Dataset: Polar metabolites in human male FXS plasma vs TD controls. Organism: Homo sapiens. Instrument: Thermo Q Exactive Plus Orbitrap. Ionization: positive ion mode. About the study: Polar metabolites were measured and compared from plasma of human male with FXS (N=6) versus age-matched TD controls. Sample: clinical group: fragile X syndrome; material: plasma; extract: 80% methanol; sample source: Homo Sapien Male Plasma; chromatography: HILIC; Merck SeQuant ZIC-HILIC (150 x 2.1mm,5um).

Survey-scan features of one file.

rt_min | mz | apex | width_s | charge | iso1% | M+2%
7.89 | 152.082 | 1.7e5 | 18 | - | - | -
7.89 | 141.066 | 1.6e5 | 63 | - | - | -
7.89 | 196.108 | 1.5e5 | 18 | - | - | -
7.89 | 192.076 | 1.3e5 | 10 | - | - | -
7.89 | 204.179 | 1.2e5 | 30 | - | - | -
7.91 | 206.024 | 2.8e5 | 14 | - | - | -
7.91 | 385.003 | 1.2e5 | 21 | - | - | -
7.96 | 114.055 | 3.1e5 | 17 | - | - | -
7.96 | 72.056 | 2.0e5 | 13 | - | - | -
7.96 | 222.181 | 1.5e5 | 21 | - | - | -
7.99 | 165.051 | 3.5e5 | 14 | - | - | -
7.99 | 225.144 | 3.1e5 | 17 | - | - | -
7.99 | 115.050 | 2.8e5 | 11 | - | - | -
7.99 | 212.212 | 1.8e5 | 58 | - | - | -
7.99 | 119.118 | 1.7e5 | 31 | - | - | -
7.99 | 279.093 | 1.2e5 | 26 | - | - | -
7.99 | 160.181 | 1.2e5 | 48 | - | - | -
8.01 | 227.125 | 2.9e5 | 11 | - | - | -
8.01 | 281.029 | 2.3e5 | 9 | - | - | -
8.01 | 172.045 | 1.9e5 | 9 | - | - | -
8.01 | 250.176 | 1.8e5 | 14 | - | - | -
8.01 | 194.077 | 1.8e5 | 9 | - | - | -
8.01 | 210.054 | 1.8e5 | 7 | - | - | -
8.01 | 247.106 | 1.7e5 | 27 | - | - | -
8.01 | 162.102 | 1.6e5 | 31 | - | - | -
8.01 | 115.064 | 1.5e5 | 9 | - | - | -
8.01 | 131.082 | 1.3e5 | 17 | - | - | -
8.01 | 152.071 | 1.3e5 | 14 | - | - | -
8.01 | 191.081 | 1.2e5 | 39 | - | - | -
8.03 | 238.118 | 4.1e5 | 10 | - | - | -
8.03 | 170.129 | 3.9e5 | 24 | - | - | -
8.03 | 296.065 | 3.6e5 | 10 | - | - | -
8.03 | 176.118 | 3.0e5 | 34 | - | - | -
8.03 | 167.154 | 2.9e5 | 10 | - | - | -
8.03 | 249.155 | 2.7e5 | 13 | - | - | -
8.03 | 190.097 | 2.5e5 | 23 | - | - | -
8.03 | 192.113 | 2.4e5 | 54 | - | - | -
8.03 | 183.079 | 2.4e5 | 38 | - | - | -
8.03 | 980.274 | 2.3e5 | 20 | - | - | -
8.03 | 107.061 | 2.3e5 | 36 | - | - | -
8.03 | 87.079 | 2.1e5 | 10 | - | - | -
8.03 | 137.046 | 1.9e5 | 16 | - | - | -
8.03 | 986.055 | 1.8e5 | 18 | - | - | -
8.03 | 189.113 | 1.7e5 | 17 | - | - | -
8.03 | 391.101 | 1.7e5 | 7 | - | - | -
8.03 | 182.129 | 1.6e5 | 23 | - | - | -
8.03 | 218.092 | 1.6e5 | 17 | - | - | -
8.03 | 204.113 | 1.2e5 | 16 | - | - | -
8.03 | 197.128 | 1.1e5 | 26 | - | - | -
8.03 | 282.202 | 1.1e5 | 23 | - | - | -
8.06 | 250.093 | 4.0e5 | 9 | - | - | -
8.06 | 294.202 | 3.3e5 | 40 | - | - | -
8.06 | 252.077 | 3.0e5 | 11 | - | - | -
8.06 | 140.002 | 1.8e5 | 21 | - | - | -
8.08 | 229.129 | 3.3e5 | 11 | - | - | -
8.08 | 130.062 | 3.1e5 | 13 | - | - | -
8.08 | 142.097 | 2.4e5 | 50 | - | - | -
8.08 | 146.980 | 2.0e5 | 50 | - | - | -
8.08 | 184.108 | 1.6e5 | 26 | - | - | -
8.08 | 239.160 | 1.6e5 | 21 | - | - | -
8.08 | 181.028 | 1.5e5 | 27 | - | - | -
8.08 | 185.092 | 1.4e5 | 71 | - | - | -
8.08 | 248.233 | 1.4e5 | 16 | - | - | -
8.08 | 161.165 | 1.3e5 | 13 | - | - | -
8.08 | 345.060 | 1.3e5 | 9 | - | - | -
8.08 | 212.118 | 1.2e5 | 9 | - | - | -
8.10 | 147.069 | 4.2e5 | 14 | - | - | -
8.10 | 965.824 | 3.9e5 | 10 | - | - | -
8.10 | 331.111 | 3.6e5 | 14 | - | - | -
8.10 | 365.086 | 1.4e5 | 9 | - | - | -
8.10 | 226.050 | 1.2e5 | 18 | - | - | -
8.10 | 349.109 | 1.2e5 | 6 | - | - | -
8.10 | 253.147 | 1.0e5 | 60 | - | - | -
8.10 | 180.138 | 1.0e5 | 21 | - | - | -
8.10 | 194.092 | 8.1e4 | 14 | - | - | -
8.13 | 965.935 | 2.7e5 | 16 | - | - | -
8.13 | 340.153 | 2.5e5 | 11 | - | - | -
8.13 | 986.166 | 2.2e5 | 20 | - | - | -
8.13 | 130.063 | 2.0e5 | 10 | - | - | -
8.13 | 147.058 | 1.7e5 | 14 | - | - | -
8.13 | 222.181 | 1.4e5 | 14 | - | - | -
8.13 | 339.373 | 9.3e4 | 10 | - | - | -
8.13 | 125.082 | 8.9e4 | 17 | - | - | -
8.15 | 965.713 | 4.1e5 | 21 | - | - | -
8.15 | 144.982 | 3.9e5 | 47 | - | - | -
8.15 | 130.043 | 3.2e5 | 13 | - | - | -
8.15 | 85.029 | 3.2e5 | 16 | - | - | -
8.15 | 331.092 | 2.7e5 | 13 | - | - | -
8.15 | 358.218 | 2.6e5 | 31 | - | - | -
8.15 | 203.102 | 2.1e5 | 11 | - | - | -
8.15 | 337.096 | 1.8e5 | 11 | - | - | -
8.15 | 456.107 | 1.6e5 | 10 | - | - | -
8.15 | 88.095 | 1.6e5 | 37 | - | - | -
8.15 | 91.029 | 1.4e5 | 128 | - | - | -
8.15 | 252.191 | 1.1e5 | 13 | - | - | -
8.15 | 104.109 | 7.3e4 | 13 | - | - | -
8.17 | 191.040 | 4.3e5 | 16 | - | - | -
8.17 | 315.115 | 4.1e5 | 13 | - | - | -
8.17 | 225.053 | 3.8e5 | 17 | - | - | -
8.17 | 169.986 | 3.0e5 | 13 | - | - | -
8.17 | 80.050 | 2.9e5 | 20 | - | - | -
8.17 | 268.186 | 2.7e5 | 31 | - | - | -
8.17 | 130.065 | 2.6e5 | 9 | - | - | -
8.17 | 144.065 | 2.3e5 | 37 | - | - | -
8.17 | 881.747 | 2.0e5 | 7 | - | - | -
8.17 | 130.098 | 2.0e5 | 17 | - | - | -
8.17 | 147.060 | 2.0e5 | 11 | - | - | -
8.17 | 147.094 | 1.9e5 | 16 | - | - | -
8.17 | 316.054 | 1.8e5 | 7 | - | - | -
8.17 | 294.060 | 1.8e5 | 11 | - | - | -
8.17 | 348.070 | 1.6e5 | 14 | - | - | -
8.17 | 477.162 | 1.5e5 | 6 | - | - | -
8.17 | 293.145 | 1.5e5 | 7 | - | - | -
8.17 | 210.072 | 1.4e5 | 17 | - | - | -
8.17 | 440.206 | 1.4e5 | 7 | - | - | -
8.17 | 231.181 | 1.3e5 | 23 | - | - | -
8.17 | 147.133 | 1.3e5 | 11 | - | - | -
8.17 | 82.066 | 1.2e5 | 16 | - | - | -
8.17 | 222.112 | 1.2e5 | 23 | - | - | -
8.17 | 137.059 | 1.1e5 | 115 | - | - | -
8.17 | 175.144 | 1.0e5 | 14 | - | - | -
8.17 | 238.176 | 9.8e4 | 11 | - | - | -
8.17 | 170.096 | 8.0e4 | 14 | - | - | -
8.20 | 103.087 | 3.8e5 | 13 | - | - | -
8.20 | 180.113 | 2.9e5 | 16 | - | - | -
8.20 | 132.149 | 2.2e5 | 26 | - | - | -
8.20 | 236.139 | 1.9e5 | 26 | - | - | -
8.20 | 315.127 | 1.8e5 | 11 | - | - | -
8.20 | 189.123 | 1.7e5 | 21 | - | - | -
8.20 | 291.118 | 1.6e5 | 14 | - | - | -
8.20 | 225.087 | 1.5e5 | 13 | - | - | -
8.20 | 225.123 | 1.5e5 | 18 | - | - | -
8.20 | 214.099 | 1.3e5 | 9 | - | - | -
8.20 | 279.159 | 1.2e5 | 70 | - | - | -
8.20 | 95.013 | 1.0e5 | 9 | - | - | -
8.20 | 129.139 | 8.5e4 | 17 | - | - | -
8.22 | 264.191 | 3.3e5 | 43 | - | - | -
8.22 | 255.097 | 3.3e5 | 13 | - | - | -
8.22 | 146.165 | 3.1e5 | 40 | - | - | -
8.22 | 218.128 | 2.9e5 | 14 | - | - | -
8.22 | 179.154 | 2.7e5 | 13 | - | - | -
8.22 | 187.108 | 2.7e5 | 17 | - | - | -
8.22 | 79.042 | 1.9e5 | 18 | - | - | -
8.22 | 112.039 | 1.9e5 | 13 | - | - | -
8.22 | 193.154 | 1.7e5 | 48 | - | - | -
8.22 | 140.071 | 1.5e5 | 28 | - | - | -
8.22 | 186.087 | 1.4e5 | 24 | - | - | -
8.22 | 188.139 | 1.3e5 | 20 | - | - | -
8.22 | 85.042 | 1.2e5 | 11 | - | - | -
8.22 | 140.082 | 1.2e5 | 16 | - | - | -
8.25 | 110.060 | 3.6e5 | 28 | - | - | -
8.25 | 173.092 | 2.7e5 | 20 | - | - | -
8.25 | 156.066 | 1.6e5 | 11 | - | - | -
8.25 | 111.044 | 1.5e5 | 44 | - | - | -
8.25 | 76.076 | 1.2e5 | 10 | - | - | -
8.25 | 161.092 | 1.1e5 | 9 | - | - | -
8.25 | 160.108 | 1.0e5 | 10 | - | - | -
8.25 | 128.018 | 1.0e5 | 7 | - | - | -
8.25 | 189.160 | 1.0e5 | 18 | - | - | -
8.25 | 73.077 | 8.7e4 | 14 | - | - | -
8.27 | 191.186 | 2.7e5 | 44 | - | - | -
8.27 | 147.065 | 1.8e5 | 11 | - | - | -
8.27 | 123.092 | 1.5e5 | 24 | - | - | -
8.27 | 155.043 | 1.5e5 | 9 | - | - | -
8.27 | 317.056 | 1.1e5 | 16 | - | - | -
8.29 | 576.193 | 2.0e5 | 9 | - | - | -
8.29 | 223.165 | 1.9e5 | 48 | - | - | -
8.29 | 119.118 | 1.1e5 | 11 | - | - | -
8.29 | 94.065 | 9.6e4 | 14 | - | - | -
8.29 | 986.499 | 8.9e4 | 13 | - | - | -
8.29 | 196.144 | 8.5e4 | 11 | - | - | -
8.32 | 190.118 | 3.6e5 | 14 | - | - | -
8.32 | 193.097 | 3.1e5 | 23 | - | - | -
8.32 | 142.134 | 2.4e5 | 48 | - | - | -
8.32 | 181.097 | 2.0e5 | 71 | - | - | -
8.32 | 178.134 | 1.9e5 | 37 | - | - | -
8.32 | 210.124 | 1.5e5 | 51 | - | - | -
8.32 | 206.025 | 1.4e5 | 11 | - | - | -
8.32 | 139.050 | 9.8e4 | 10 | - | - | -
8.32 | 199.071 | 9.8e4 | 7 | - | - | -
8.32 | 168.113 | 9.2e4 | 16 | - | - | -
8.34 | 316.190 | 2.3e5 | 9 | - | - | -
8.34 | 239.106 | 2.1e5 | 14 | - | - | -
8.34 | 151.086 | 2.0e5 | 64 | - | - | -
8.34 | 116.034 | 1.7e5 | 10 | - | - | -
8.34 | 167.081 | 1.5e5 | 28 | - | - | -
8.34 | 456.059 | 1.2e5 | 6 | - | - | -
8.34 | 161.128 | 8.7e4 | 9 | - | - | -
8.34 | 200.184 | 8.2e4 | 11 | - | - | -
8.36 | 547.119 | 4.0e5 | 7 | - | - | -
8.36 | 463.098 | 2.9e5 | 10 | - | - | -
8.36 | 195.106 | 1.6e5 | 116 | - | - | -
8.36 | 213.094 | 8.8e4 | 17 | - | - | -
8.39 | 194.084 | 4.3e5 | 20 | - | - | -
8.39 | 222.116 | 1.6e5 | 6 | - | - | -
8.39 | 190.107 | 1.6e5 | 63 | - | - | -
8.39 | 237.087 | 1.3e5 | 7 | - | - | -
8.39 | 284.197 | 1.3e5 | 18 | - | - | -
8.39 | 214.099 | 1.2e5 | 28 | - | - | -
8.39 | 428.275 | 1.2e5 | 10 | - | - | -
8.39 | 152.071 | 9.7e4 | 23 | - | - | -
8.39 | 155.118 | 9.5e4 | 13 | - | - | -
8.41 | 758.568 | 3.0e5 | 13 | - | - | -
8.41 | 926.465 | 2.5e5 | 11 | - | - | -
8.41 | 416.373 | 1.6e5 | 24 | - | - | -
8.41 | 760.581 | 1.1e5 | 6 | - | - | -
8.41 | 119.085 | 9.7e4 | 20 | - | - | -
8.43 | 703.574 | 2.8e5 | 44 | 1 | 50 | -
8.43 | 837.088 | 1.2e5 | 17 | - | - | -
8.43 | 787.603 | 1.1e5 | 9 | - | - | -
8.43 | 72.045 | 9.6e4 | 20 | - | - | -
8.46 | 88.040 | 2.3e5 | 9 | - | - | -
8.46 | 346.020 | 2.1e5 | 43 | - | - | -
8.46 | 354.029 | 1.6e5 | 14 | - | - | -
8.46 | 277.199 | 1.4e5 | 34 | - | - | -
8.48 | 515.036 | 3.4e5 | 14 | - | - | -
8.48 | 498.060 | 2.3e5 | 14 | - | - | -
8.48 | 134.045 | 2.1e5 | 16 | - | - | -
8.48 | 926.529 | 2.0e5 | 16 | - | - | -
8.48 | 307.113 | 1.9e5 | 10 | - | - | -
8.48 | 228.232 | 1.3e5 | 6 | - | - | -
8.48 | 305.064 | 1.1e5 | 11 | - | - | -
8.51 | 82.760 | 3.0e5 | 13 | - | - | -
8.51 | 683.062 | 2.4e5 | 11 | - | - | -
8.51 | 464.082 | 2.1e5 | 10 | - | - | -
8.51 | 845.073 | 1.9e5 | 16 | - | - | -
8.51 | 157.028 | 1.7e5 | 8 | - | - | -
8.51 | 180.044 | 1.5e5 | 11 | - | - | -
8.51 | 77.801 | 1.5e5 | 8 | - | - | -
8.51 | 136.021 | 1.4e5 | 113 | - | - | -
8.53 | 226.026 | 3.5e5 | 8 | - | - | -
8.53 | 359.023 | 2.9e5 | 8 | - | - | -
8.53 | 266.081 | 1.8e5 | 13 | - | - | -
8.53 | 284.092 | 1.7e5 | 10 | - | - | -
8.53 | 310.114 | 1.1e5 | 47 | - | - | -
8.55 | 826.601 | 3.8e5 | 11 | 2 | 51 | -
8.55 | 376.064 | 2.6e5 | 11 | - | - | -
8.55 | 451.044 | 2.6e5 | 10 | - | - | -
8.55 | 214.518 | 2.4e5 | 6 | - | - | -
8.55 | 623.135 | 2.2e5 | 11 | - | - | -
8.55 | 699.028 | 2.1e5 | 16 | - | - | -
8.55 | 680.054 | 2.1e5 | 10 | - | - | -
8.55 | 186.539 | 2.0e5 | 7 | - | - | -
8.55 | 73.452 | 1.9e5 | 10 | - | - | -
8.55 | 212.986 | 1.8e5 | 7 | - | - | -
8.55 | 975.142 | 1.5e5 | 13 | - | - | -
8.55 | 488.074 | 1.4e5 | 7 | - | - | -
8.55 | 73.565 | 1.3e5 | 6 | - | - | -
8.58 | 171.959 | 3.5e5 | 11 | - | - | -
8.58 | 339.034 | 3.2e5 | 14 | - | - | -
8.58 | 310.071 | 2.5e5 | 14 | - | - | -
8.58 | 435.066 | 1.5e5 | 13 | - | - | -
8.58 | 125.985 | 1.5e5 | 10 | - | - | -
8.58 | 760.583 | 1.0e5 | 21 | - | - | -
8.60 | 88.040 | 4.0e5 | 11 | - | - | -
8.60 | 478.098 | 1.8e5 | 7 | - | - | -
8.60 | 331.103 | 1.4e5 | 11 | - | - | -
8.62 | 293.061 | 1.6e5 | 11 | - | - | -
8.62 | 139.106 | 1.4e5 | 91 | - | - | -
8.65 | 76.040 | 4.0e5 | 13 | - | - | -
8.65 | 153.077 | 3.8e5 | 11 | - | - | -
8.65 | 393.057 | 1.1e5 | 6 | - | - | -
8.65 | 125.107 | 9.6e4 | 83 | - | - | -
8.65 | 212.105 | 9.5e4 | 11 | - | - | -
8.67 | 102.055 | 3.2e5 | 13 | - | - | -
8.67 | 787.602 | 1.5e5 | 10 | - | - | -
8.67 | 222.116 | 1.3e5 | 17 | - | - | -
8.67 | 205.118 | 8.0e4 | 47 | - | - | -
8.69 | 91.055 | 1.8e5 | 20 | - | - | -
8.69 | 249.108 | 1.6e5 | 13 | - | - | -
8.69 | 915.469 | 1.4e5 | 13 | - | - | -
8.69 | 759.571 | 1.1e5 | 11 | - | - | -
8.69 | 130.061 | 9.7e4 | 9 | - | - | -
8.69 | 88.058 | 9.5e4 | 9 | - | - | -
8.72 | 966.272 | 1.8e5 | 10 | - | - | -
8.72 | 164.092 | 1.3e5 | 16 | - | - | -
8.72 | 101.035 | 9.0e4 | 7 | - | - | -
8.72 | 153.066 | 8.6e4 | 88 | - | - | -
8.72 | 101.071 | 8.4e4 | 78 | - | - | -
8.72 | 213.094 | 7.2e4 | 9 | - | - | -
8.74 | 284.196 | 9.9e4 | 73 | - | - | -
8.77 | 184.073 | 4.3e5 | 20 | - | - | -
8.77 | 909.046 | 3.3e5 | 20 | - | - | -
8.77 | 647.093 | 3.0e5 | 11 | - | - | -
8.77 | 959.270 | 2.6e5 | 21 | - | - | -
8.77 | 133.097 | 2.2e5 | 16 | - | - | -
8.77 | 909.098 | 1.8e5 | 21 | - | - | -
8.77 | 863.545 | 1.5e5 | 17 | - | - | -
8.77 | 915.522 | 1.3e5 | 29 | - | - | -
8.77 | 131.082 | 8.4e4 | 37 | - | - | -
8.79 | 966.551 | 4.2e5 | 10 | - | - | -
8.79 | 162.076 | 3.5e5 | 13 | - | - | -
8.79 | 359.006 | 2.5e5 | 13 | - | - | -
8.79 | 966.717 | 2.4e5 | 20 | - | - | -
8.79 | 959.548 | 2.3e5 | 9 | - | - | -
8.79 | 506.140 | 1.9e5 | 11 | - | - | -
8.79 | 915.838 | 1.9e5 | 22 | - | - | -
8.79 | 141.066 | 1.8e5 | 19 | - | - | -
8.79 | 160.073 | 1.0e5 | 9 | - | - | -
8.79 | 200.103 | 1.0e5 | 9 | - | - | -
8.79 | 142.050 | 6.2e4 | 9 | - | - | -
8.81 | 959.436 | 3.9e5 | 16 | - | - | -
8.81 | 915.628 | 2.9e5 | 6 | - | - | -
8.81 | 959.214 | 2.6e5 | 17 | - | - | -
8.81 | 908.887 | 2.4e5 | 14 | - | - | -
8.81 | 915.786 | 2.2e5 | 13 | - | - | -
8.81 | 869.996 | 2.2e5 | 9 | - | - | -
8.81 | 334.082 | 1.3e5 | 9 | - | - | -
8.81 | 915.995 | 1.3e5 | 27 | - | - | -
8.81 | 130.098 | 1.1e5 | 11 | - | - | -
8.81 | 178.133 | 9.2e4 | 78 | - | - | -
8.81 | 161.128 | 8.4e4 | 76 | - | - | -
8.81 | 199.108 | 6.7e4 | 68 | - | - | -
8.84 | 286.103 | 1.8e5 | 7 | - | - | -
8.84 | 214.059 | 1.3e5 | 11 | - | - | -
8.84 | 99.056 | 8.8e4 | 78 | - | - | -
8.84 | 669.075 | 8.2e4 | 9 | - | - | -
8.84 | 269.101 | 6.8e4 | 71 | - | - | -
8.86 | 959.326 | 3.3e5 | 16 | - | - | -
8.86 | 965.553 | 1.4e5 | 9 | - | - | -
8.86 | 869.797 | 1.3e5 | 29 | - | - | -
8.86 | 362.113 | 1.3e5 | 10 | - | - | -
8.86 | 952.211 | 1.2e5 | 9 | - | - | -
8.86 | 428.275 | 1.1e5 | 39 | - | - | -
8.86 | 210.196 | 9.6e4 | 88 | - | - | -
8.86 | 160.097 | 7.7e4 | 11 | - | - | -
8.86 | 355.073 | 7.2e4 | 13 | - | - | -
8.86 | 144.138 | 6.8e4 | 23 | - | - | -
8.89 | 959.381 | 2.9e5 | 26 | - | - | -
8.89 | 915.681 | 2.4e5 | 23 | - | - | -
8.89 | 347.017 | 1.9e5 | 30 | - | - | -
8.89 | 966.328 | 1.7e5 | 19 | 3 | 144 | -
8.89 | 909.152 | 1.6e5 | 30 | - | - | -
8.89 | 316.190 | 1.5e5 | 22 | - | - | -
8.89 | 349.017 | 1.4e5 | 13 | - | - | -
8.89 | 966.160 | 1.2e5 | 14 | - | - | -
8.89 | 953.597 | 1.1e5 | 16 | - | - | -
8.89 | 902.096 | 9.9e4 | 10 | - | - | -
8.89 | 231.134 | 9.8e4 | 78 | - | - | -
8.89 | 142.134 | 9.3e4 | 58 | - | - | -
8.89 | 179.118 | 8.5e4 | 40 | - | - | -
8.89 | 520.508 | 7.4e4 | 48 | - | - | -
8.89 | 956.770 | 7.2e4 | 23 | - | - | -
8.89 | 197.128 | 6.3e4 | 32 | - | - | -
8.91 | 346.009 | 3.7e5 | 20 | - | - | -
8.91 | 908.941 | 3.5e5 | 22 | - | - | -
8.91 | 959.603 | 2.7e5 | 13 | - | - | -
8.91 | 194.129 | 2.4e5 | 75 | - | - | -
8.91 | 869.897 | 1.6e5 | 36 | - | - | -
8.91 | 959.770 | 1.1e5 | 9 | - | - | -
8.91 | 112.076 | 7.0e4 | 68 | - | - | -
8.91 | 119.085 | 6.9e4 | 13 | - | - | -
8.91 | 120.081 | 6.0e4 | 69 | - | - | -
8.91 | 121.076 | 5.9e4 | 22 | - | - | -
8.93 | 966.495 | 3.8e5 | 23 | - | - | -
8.93 | 350.015 | 3.1e5 | 14 | - | - | -
8.93 | 915.733 | 2.3e5 | 16 | - | - | -
8.93 | 953.822 | 8.1e4 | 26 | - | - | -
8.93 | 118.123 | 5.9e4 | 19 | - | - | -
8.96 | 909.205 | 1.4e5 | 10 | - | - | -
8.96 | 863.595 | 1.2e5 | 24 | - | - | -
8.96 | 255.155 | 6.6e4 | 61 | - | - | -
8.96 | 142.086 | 5.1e4 | 13 | - | - | -
8.98 | 915.892 | 2.2e5 | 14 | - | - | -
8.98 | 959.157 | 1.7e5 | 19 | 3 | 169 | -
8.98 | 863.694 | 1.2e5 | 9 | - | - | -
8.98 | 199.119 | 9.6e4 | 13 | - | - | -
8.98 | 959.105 | 9.5e4 | 10 | - | - | -
8.98 | 154.097 | 8.7e4 | 66 | - | - | -
8.98 | 94.065 | 6.5e4 | 61 | - | - | -
8.98 | 108.045 | 6.4e4 | 14 | - | - | -
9.01 | 966.774 | 2.0e5 | 19 | - | - | -
9.01 | 959.547 | 2.0e5 | 19 | - | - | -
9.01 | 223.165 | 1.2e5 | 88 | - | - | -
9.01 | 163.112 | 6.4e4 | 71 | - | - | -
9.03 | 365.105 | 1.9e5 | 25 | - | - | -
9.03 | 294.202 | 1.5e5 | 112 | - | - | -
9.03 | 161.165 | 8.3e4 | 26 | - | - | -
9.03 | 279.093 | 8.2e4 | 72 | - | - | -
9.03 | 132.113 | 5.4e4 | 23 | - | - | -
9.05 | 966.439 | 3.6e5 | 23 | - | - | -
9.05 | 298.101 | 2.6e5 | 12 | - | - | -
9.05 | 88.112 | 2.5e5 | 35 | - | - | -
9.05 | 915.575 | 2.4e5 | 22 | - | - | -
9.05 | 142.097 | 1.6e5 | 117 | - | - | -
9.05 | 966.892 | 9.9e4 | 7 | - | - | -
9.05 | 139.050 | 8.9e4 | 95 | - | - | -
9.05 | 134.081 | 7.5e4 | 81 | - | - | -
9.05 | 138.066 | 7.1e4 | 38 | - | - | -
9.05 | 131.162 | 6.4e4 | 26 | - | - | -
9.05 | 134.118 | 6.1e4 | 46 | - | - | -
9.05 | 116.126 | 5.9e4 | 17 | - | - | -
9.08 | 320.034 | 2.3e5 | 20 | - | - | -
9.08 | 205.082 | 2.0e5 | 12 | - | - | -
9.08 | 191.186 | 1.7e5 | 78 | - | - | -
9.08 | 212.043 | 1.5e5 | 10 | - | - | -
9.08 | 262.038 | 7.7e4 | 10 | - | - | -
9.08 | 119.085 | 7.6e4 | 14 | - | - | -
9.08 | 166.064 | 6.6e4 | 14 | - | - | -
9.08 | 952.046 | 6.1e4 | 12 | - | - | -
